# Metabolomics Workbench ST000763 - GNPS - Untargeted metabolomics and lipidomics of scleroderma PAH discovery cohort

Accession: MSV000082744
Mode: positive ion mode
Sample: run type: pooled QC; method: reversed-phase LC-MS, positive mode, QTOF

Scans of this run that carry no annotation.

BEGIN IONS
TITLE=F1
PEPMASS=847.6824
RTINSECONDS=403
184.073 151
760.582 999
789.611 55
END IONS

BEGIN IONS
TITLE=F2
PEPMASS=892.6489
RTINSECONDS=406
184.073 94
526.331 213
652.537 89
793.563 311
810.598 57
834.592 999
874.648 74
892.638 211
END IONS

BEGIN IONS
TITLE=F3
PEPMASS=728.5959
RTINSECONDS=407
236.237 171
264.269 157
337.273 480
338.278 800
339.276 537
390.275 255
391.279 314
392.286 228
462.290 71
530.536 136
548.547 231
587.536 999
710.583 559
710.609 185
END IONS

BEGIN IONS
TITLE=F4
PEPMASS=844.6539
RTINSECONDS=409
184.073 145
786.598 999
844.642 290
END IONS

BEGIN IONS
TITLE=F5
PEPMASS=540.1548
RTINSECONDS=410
147.067 102
269.018 56
281.056 57
282.051 120
283.052 350
284.047 112
285.043 149
329.960 71
330.966 82
345.017 54
419.028 60
507.103 197
523.138 344
540.162 999
END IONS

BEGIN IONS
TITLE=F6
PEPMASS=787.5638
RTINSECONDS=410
125.000 84
184.073 999
185.076 399
785.091 101
END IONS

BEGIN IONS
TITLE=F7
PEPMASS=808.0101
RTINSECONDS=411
146.980 75
184.074 786
185.074 80
625.513 179
652.519 105
749.506 243
786.598 750
787.606 999
788.596 104
788.617 58
END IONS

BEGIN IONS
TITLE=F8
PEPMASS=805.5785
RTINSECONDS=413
184.073 46
502.329 111
504.328 32
506.290 14
506.357 78
603.536 55
663.440 39
665.445 18
746.509 15
765.461 21
765.494 13
786.584 12
786.614 14
805.572 999
END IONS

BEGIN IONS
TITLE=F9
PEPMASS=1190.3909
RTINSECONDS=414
184.071 87
749.508 89
786.599 878
787.604 195
808.581 999
809.577 84
1190.376 875
END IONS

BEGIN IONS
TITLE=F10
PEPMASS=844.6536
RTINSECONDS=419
184.073 150
604.537 75
745.560 73
786.601 999
END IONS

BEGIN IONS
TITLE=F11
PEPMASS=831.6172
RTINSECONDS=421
184.074 259
506.292 105
506.364 851
528.347 999
603.531 274
629.546 377
668.316 97
678.463 137
689.452 270
689.481 144
690.301 138
744.570 185
772.555 100
812.621 90
END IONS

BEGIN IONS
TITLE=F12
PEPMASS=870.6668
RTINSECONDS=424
184.073 112
812.617 999
870.667 197
END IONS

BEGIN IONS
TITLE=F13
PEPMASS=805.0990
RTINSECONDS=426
184.073 193
185.081 41
492.355 67
629.544 60
662.971 140
746.607 880
747.593 49
784.595 84
805.094 999
END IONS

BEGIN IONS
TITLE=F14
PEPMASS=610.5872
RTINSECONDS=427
59.065 183
264.275 29
311.259 32
312.263 107
313.259 48
338.275 72
339.280 66
534.525 41
575.490 552
593.489 44
593.532 44
610.586 999
END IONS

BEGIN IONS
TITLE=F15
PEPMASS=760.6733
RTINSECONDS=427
184.073 999
185.076 261
742.628 84
END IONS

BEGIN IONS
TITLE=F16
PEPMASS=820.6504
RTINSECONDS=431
184.073 474
580.537 81
721.555 71
761.538 46
762.599 999
END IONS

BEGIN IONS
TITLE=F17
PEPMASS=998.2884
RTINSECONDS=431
223.064 13
266.997 22
281.052 72
297.079 11
341.018 69
355.070 225
371.102 215
415.032 17
429.088 164
445.121 135
503.107 72
519.137 22
963.247 117
998.286 999
END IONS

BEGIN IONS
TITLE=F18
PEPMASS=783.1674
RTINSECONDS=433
184.074 999
185.072 168
599.560 77
641.541 189
642.544 129
642.581 139
723.537 105
END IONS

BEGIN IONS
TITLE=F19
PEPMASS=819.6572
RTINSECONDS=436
579.533 999
657.626 44
720.552 597
759.506 87
760.535 49
761.594 50
819.659 203
END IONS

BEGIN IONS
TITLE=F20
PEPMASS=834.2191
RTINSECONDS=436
223.064 49
266.998 59
281.052 94
341.017 116
355.071 451
371.103 401
429.090 186
445.119 234
447.102 30
650.588 119
651.587 40
774.574 97
775.571 38
834.215 999
END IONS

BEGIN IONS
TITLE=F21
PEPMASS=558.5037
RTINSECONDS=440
285.241 194
313.274 247
523.471 999
541.476 54
558.509 164
END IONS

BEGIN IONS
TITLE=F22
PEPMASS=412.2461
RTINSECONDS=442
83.087 88
100.113 999
264.058 47
412.247 959
END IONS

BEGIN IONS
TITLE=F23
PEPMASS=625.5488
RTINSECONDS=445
59.062 459
590.515 94
625.542 999
END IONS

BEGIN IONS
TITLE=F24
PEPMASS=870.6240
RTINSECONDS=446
184.073 81
687.569 50
810.483 33
810.527 20
811.563 189
811.665 46
812.612 434
812.697 22
870.633 999
END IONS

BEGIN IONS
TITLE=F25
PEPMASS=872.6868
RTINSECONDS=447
184.073 159
814.631 999
END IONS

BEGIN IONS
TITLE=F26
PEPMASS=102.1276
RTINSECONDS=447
58.068 71
60.047 491
60.084 142
74.099 77
102.130 999
END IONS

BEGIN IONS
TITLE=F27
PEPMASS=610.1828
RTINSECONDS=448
147.066 32
221.084 129
267.000 137
281.051 140
326.966 28
355.070 679
400.984 83
415.037 53
489.054 28
610.182 999
END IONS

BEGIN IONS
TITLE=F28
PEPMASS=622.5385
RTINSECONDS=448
325.273 119
327.291 62
335.264 199
337.272 348
339.292 137
587.488 218
587.512 999
605.497 163
605.520 239
622.537 784
END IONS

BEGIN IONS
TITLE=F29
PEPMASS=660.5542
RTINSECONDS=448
289.256 55
337.275 240
339.290 135
361.274 60
363.289 56
389.315 71
625.518 999
643.532 721
660.552 586
END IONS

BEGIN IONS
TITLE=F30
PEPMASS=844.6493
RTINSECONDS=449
184.073 118
646.617 41
661.560 50
664.624 143
682.636 240
785.549 281
786.600 999
END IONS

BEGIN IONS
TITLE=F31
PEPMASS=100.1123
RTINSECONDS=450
53.042 42
55.058 999
83.088 667
100.114 579
END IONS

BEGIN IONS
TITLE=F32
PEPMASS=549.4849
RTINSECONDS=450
165.171 33
238.127 40
239.234 80
317.112 23
489.257 114
489.297 114
549.490 999
END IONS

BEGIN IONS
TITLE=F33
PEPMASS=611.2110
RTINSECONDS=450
221.084 189
222.087 115
267.000 173
268.001 135
281.053 189
282.052 178
313.274 94
337.273 95
355.070 794
356.072 999
400.989 81
401.991 140
575.503 168
576.508 156
END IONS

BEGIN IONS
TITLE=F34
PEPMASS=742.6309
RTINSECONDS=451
100.111 181
164.006 35
184.074 110
337.273 189
365.302 28
406.310 94
579.515 35
579.537 70
601.487 36
601.523 27
601.563 36
689.518 67
699.483 57
742.633 999
END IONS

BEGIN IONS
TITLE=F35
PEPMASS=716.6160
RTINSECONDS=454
100.114 226
184.072 19
339.283 52
369.330 20
369.354 231
419.807 130
495.263 94
607.405 122
609.290 157
615.486 88
716.620 999
END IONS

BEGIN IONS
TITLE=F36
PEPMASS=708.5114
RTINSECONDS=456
439.199 48
495.260 201
551.328 311
607.381 200
607.404 97
651.193 53
663.447 586
667.239 196
708.510 999
END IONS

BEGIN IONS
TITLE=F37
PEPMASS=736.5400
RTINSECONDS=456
74.098 73
333.209 18
351.209 14
369.345 64
369.361 10
431.298 10
439.345 16
463.296 11
547.477 12
551.328 23
575.531 24
701.554 59
719.584 7
736.542 999
END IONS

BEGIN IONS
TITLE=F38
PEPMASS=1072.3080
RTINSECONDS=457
221.085 12
267.001 15
281.051 43
297.082 11
341.017 45
355.071 164
371.101 176
429.088 112
445.118 109
503.107 52
519.138 22
577.120 20
1037.267 108
1072.306 999
END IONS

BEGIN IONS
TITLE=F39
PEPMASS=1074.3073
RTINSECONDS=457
281.051 31
341.018 28
355.070 110
356.072 43
357.069 45
371.099 96
372.099 50
373.099 55
429.089 61
431.085 40
445.118 52
447.123 42
1039.268 128
1074.306 999
END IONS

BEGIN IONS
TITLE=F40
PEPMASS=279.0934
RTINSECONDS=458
98.976 919
121.028 116
149.021 516
158.997 742
159.031 749
201.045 999
219.019 52
219.049 156
219.089 104
279.093 866
END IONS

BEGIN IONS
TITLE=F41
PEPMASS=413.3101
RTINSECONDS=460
100.112 138
101.117 55
162.935 35
184.071 112
222.022 205
404.308 166
413.309 999
END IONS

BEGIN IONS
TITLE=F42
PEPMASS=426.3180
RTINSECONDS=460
83.088 30
100.112 221
118.920 14
162.948 211
184.075 26
222.019 97
264.269 62
417.309 151
417.334 40
426.319 999
END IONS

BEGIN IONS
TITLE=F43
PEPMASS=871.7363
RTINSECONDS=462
184.073 160
813.684 999
871.740 151
END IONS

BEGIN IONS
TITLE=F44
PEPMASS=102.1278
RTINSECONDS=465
58.069 94
60.048 646
60.084 107
74.098 59
102.130 999
END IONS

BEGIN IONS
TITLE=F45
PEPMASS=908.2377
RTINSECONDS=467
223.065 20
266.997 34
281.051 54
297.083 25
341.015 72
355.071 209
371.102 249
429.087 123
445.121 126
503.091 10
519.139 20
850.671 50
908.239 999
END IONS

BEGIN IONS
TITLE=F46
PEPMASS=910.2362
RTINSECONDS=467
281.052 36
342.019 33
355.067 107
356.073 62
357.074 67
371.103 90
372.101 65
373.103 103
429.092 60
431.083 47
445.118 74
447.120 33
851.670 127
910.232 999
END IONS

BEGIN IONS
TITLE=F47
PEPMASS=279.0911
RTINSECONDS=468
98.976 999
128.060 59
149.024 359
158.996 715
159.033 784
173.051 96
183.041 113
201.046 833
219.015 103
219.058 483
219.096 108
END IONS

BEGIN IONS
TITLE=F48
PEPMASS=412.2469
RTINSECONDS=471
83.087 55
100.113 934
412.247 999
END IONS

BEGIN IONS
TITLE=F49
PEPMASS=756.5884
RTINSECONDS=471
184.073 22
335.335 31
337.273 316
420.324 178
494.367 13
615.572 113
738.570 16
756.586 999
END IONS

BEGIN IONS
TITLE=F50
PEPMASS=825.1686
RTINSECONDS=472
184.073 999
640.603 93
641.603 502
764.599 53
765.598 640
776.595 126
777.626 46
813.689 352
813.714 83
814.692 257
825.164 543
END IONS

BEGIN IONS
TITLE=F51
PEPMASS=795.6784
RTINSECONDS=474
100.111 60
184.073 999
185.075 137
612.565 195
612.620 53
694.498 57
736.569 130
736.620 214
795.687 877
END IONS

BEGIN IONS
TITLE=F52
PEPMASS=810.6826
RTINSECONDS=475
184.073 758
262.254 48
264.268 203
612.609 146
627.587 133
630.619 471
648.626 65
751.527 67
751.579 211
792.670 999
END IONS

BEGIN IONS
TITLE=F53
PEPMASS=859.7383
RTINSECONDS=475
184.073 206
801.684 999
859.731 202
END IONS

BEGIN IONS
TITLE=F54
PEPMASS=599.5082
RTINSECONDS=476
59.061 132
59.073 44
564.529 328
599.507 999
END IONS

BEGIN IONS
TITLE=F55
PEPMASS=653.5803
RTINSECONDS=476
59.064 440
338.281 34
354.272 35
355.278 44
355.329 62
356.284 123
464.389 30
492.413 41
576.528 45
635.618 47
653.575 999
END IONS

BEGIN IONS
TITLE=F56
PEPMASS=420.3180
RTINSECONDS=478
84.087 37
86.103 94
162.947 207
217.034 120
264.272 66
312.995 108
313.023 108
325.039 275
325.051 110
411.299 82
411.311 309
420.313 999
END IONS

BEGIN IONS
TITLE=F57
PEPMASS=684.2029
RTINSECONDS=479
147.065 28
207.032 47
221.084 83
266.998 46
281.050 64
295.102 23
324.984 19
341.017 311
355.069 178
400.984 43
429.088 429
489.055 18
684.200 999
END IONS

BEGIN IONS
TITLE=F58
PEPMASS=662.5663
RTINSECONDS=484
185.130 45
189.132 41
203.182 67
269.226 109
287.237 173
341.303 744
361.272 56
627.536 999
645.545 520
662.571 865
END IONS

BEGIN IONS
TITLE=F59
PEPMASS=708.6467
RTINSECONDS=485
88.077 999
88.113 474
100.113 478
263.264 55
551.325 110
591.593 179
593.515 56
603.591 267
607.377 79
609.598 61
621.592 42
663.458 203
667.229 42
673.567 46
END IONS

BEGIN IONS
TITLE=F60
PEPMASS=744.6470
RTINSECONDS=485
83.087 31
100.114 218
184.073 409
428.311 62
428.332 35
430.335 159
603.517 99
603.538 162
603.563 47
640.499 54
643.536 237
691.500 56
727.148 69
744.644 999
END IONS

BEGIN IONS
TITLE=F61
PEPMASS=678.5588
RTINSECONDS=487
379.296 185
381.304 549
383.316 464
408.262 191
461.375 305
489.393 314
517.420 270
573.490 454
580.532 999
601.505 232
601.536 291
660.618 304
661.521 549
661.565 244
END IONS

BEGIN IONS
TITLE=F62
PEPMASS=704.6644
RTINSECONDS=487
59.063 225
184.072 395
185.072 68
299.211 29
317.206 29
335.220 61
369.345 32
369.362 32
370.365 48
628.603 62
628.613 93
686.586 65
704.654 999
END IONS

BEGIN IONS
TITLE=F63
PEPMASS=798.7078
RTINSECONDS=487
250.252 62
264.268 187
600.605 116
618.619 485
636.631 58
780.670 999
END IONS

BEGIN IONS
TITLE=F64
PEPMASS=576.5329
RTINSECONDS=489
100.109 90
133.081 17
447.254 64
447.275 64
559.394 427
559.426 107
576.540 999
END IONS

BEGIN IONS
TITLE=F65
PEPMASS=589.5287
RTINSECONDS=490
59.063 999
59.072 535
369.355 446
476.336 304
END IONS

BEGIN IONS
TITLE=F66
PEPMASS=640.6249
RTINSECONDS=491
252.266 38
254.257 28
265.259 22
300.290 64
339.283 90
340.292 99
341.301 104
604.543 22
604.597 93
605.543 418
622.573 30
622.609 459
622.670 22
640.619 999
END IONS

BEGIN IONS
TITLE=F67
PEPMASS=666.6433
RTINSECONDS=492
264.268 43
282.276 65
300.287 43
337.276 128
339.292 61
341.305 31
342.309 41
369.338 201
607.569 41
630.620 86
631.563 698
648.630 489
649.554 67
666.639 999
END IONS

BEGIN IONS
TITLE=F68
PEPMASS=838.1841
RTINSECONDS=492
654.615 680
655.625 87
778.609 999
779.611 155
838.187 86
END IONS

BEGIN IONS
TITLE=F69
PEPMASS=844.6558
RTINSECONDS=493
184.073 434
682.670 185
749.449 41
786.596 999
835.176 43
END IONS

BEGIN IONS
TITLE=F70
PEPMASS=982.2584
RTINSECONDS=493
221.080 12
223.061 18
266.995 33
281.051 48
297.081 26
299.062 16
341.017 51
355.069 169
371.102 178
429.086 107
445.118 131
503.107 16
519.131 21
982.259 999
END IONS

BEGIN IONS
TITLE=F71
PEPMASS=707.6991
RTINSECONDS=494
236.236 200
250.250 52
254.249 64
572.576 102
590.584 999
608.598 320
707.700 282
END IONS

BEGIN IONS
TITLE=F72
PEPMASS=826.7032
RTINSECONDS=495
184.074 587
654.611 120
778.611 334
815.699 999
END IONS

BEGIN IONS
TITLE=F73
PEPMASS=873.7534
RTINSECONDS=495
184.073 159
815.702 999
END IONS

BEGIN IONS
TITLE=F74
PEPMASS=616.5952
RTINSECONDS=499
250.256 44
262.253 236
280.261 55
313.277 187
314.274 172
315.279 134
328.292 57
341.307 120
342.306 233
343.314 178
579.537 60
581.538 999
599.551 98
616.602 919
END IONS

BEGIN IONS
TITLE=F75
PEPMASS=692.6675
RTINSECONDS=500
59.064 119
100.114 41
262.249 22
280.257 23
369.347 98
395.310 28
592.415 22
593.603 51
657.551 107
657.580 36
674.647 24
675.509 48
675.555 84
692.663 999
END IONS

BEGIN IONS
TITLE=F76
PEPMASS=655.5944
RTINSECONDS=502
59.064 235
355.277 260
356.287 368
381.300 442
382.306 400
383.309 182
410.330 141
522.464 134
549.487 137
550.488 310
578.523 295
619.608 132
620.565 409
637.635 999
END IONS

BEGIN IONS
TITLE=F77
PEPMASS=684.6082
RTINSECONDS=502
88.077 364
88.114 131
281.245 51
282.279 132
316.286 58
341.040 97
355.060 49
429.086 223
586.537 63
630.603 66
648.620 161
648.642 139
666.635 999
666.667 73
END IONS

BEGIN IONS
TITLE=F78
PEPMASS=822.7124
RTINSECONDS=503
100.113 38
184.072 170
549.393 25
639.637 57
751.463 20
762.539 40
762.589 25
763.586 41
763.634 76
787.670 60
792.554 20
805.546 42
806.570 51
822.702 999
END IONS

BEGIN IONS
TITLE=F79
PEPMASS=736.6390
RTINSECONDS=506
88.114 148
100.114 116
264.271 169
265.271 129
336.190 107
431.273 104
630.607 136
631.622 999
648.629 127
649.617 188
649.635 529
676.478 442
701.572 186
736.637 836
END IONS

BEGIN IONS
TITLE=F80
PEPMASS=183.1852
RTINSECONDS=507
55.057 125
83.088 82
141.066 27
141.100 53
183.186 999
END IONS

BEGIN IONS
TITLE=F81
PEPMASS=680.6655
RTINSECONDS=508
59.064 155
263.235 84
379.282 81
381.299 208
383.315 937
407.314 999
409.334 81
435.344 131
547.476 178
575.505 860
603.537 127
607.391 129
663.452 440
680.664 842
END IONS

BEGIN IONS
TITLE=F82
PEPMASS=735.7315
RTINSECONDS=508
88.113 259
184.071 121
262.258 46
264.268 82
282.274 52
447.319 38
612.599 61
618.619 193
630.620 655
636.629 322
648.630 229
735.731 999
END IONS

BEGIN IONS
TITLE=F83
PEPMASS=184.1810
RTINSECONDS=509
82.997 96
101.007 53
101.110 238
184.184 999
END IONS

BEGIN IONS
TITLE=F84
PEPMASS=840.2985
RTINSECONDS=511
83.087 11
97.078 10
100.112 208
840.295 999
END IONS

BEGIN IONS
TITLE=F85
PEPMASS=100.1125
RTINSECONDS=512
55.058 999
83.088 670
100.114 534
END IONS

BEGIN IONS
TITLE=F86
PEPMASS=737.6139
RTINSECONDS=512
88.114 181
279.285 119
284.295 130
432.291 197
579.535 827
619.590 118
619.618 148
620.622 433
632.626 821
638.640 221
650.643 999
684.549 124
702.578 559
737.622 559
END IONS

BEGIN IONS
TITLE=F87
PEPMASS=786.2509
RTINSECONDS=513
184.065 122
184.077 250
786.251 999
END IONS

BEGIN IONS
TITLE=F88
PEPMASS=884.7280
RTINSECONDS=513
184.074 47
569.463 89
573.480 54
797.637 56
824.580 78
831.718 42
849.696 999
866.748 96
END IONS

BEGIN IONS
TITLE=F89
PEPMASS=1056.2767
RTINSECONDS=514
266.997 17
281.051 42
297.082 12
341.018 42
355.070 154
371.101 197
429.088 89
445.121 120
503.109 17
519.139 27
1056.276 999
END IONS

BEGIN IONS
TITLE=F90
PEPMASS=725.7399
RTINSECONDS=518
88.113 131
264.269 85
265.269 108
266.279 61
357.202 69
369.349 218
370.357 150
371.361 61
602.616 69
619.615 175
620.621 571
626.626 133
638.633 205
725.738 999
END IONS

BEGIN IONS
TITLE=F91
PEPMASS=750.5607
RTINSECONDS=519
88.112 61
310.308 47
369.348 38
651.654 95
663.458 51
708.381 33
709.365 798
750.561 999
END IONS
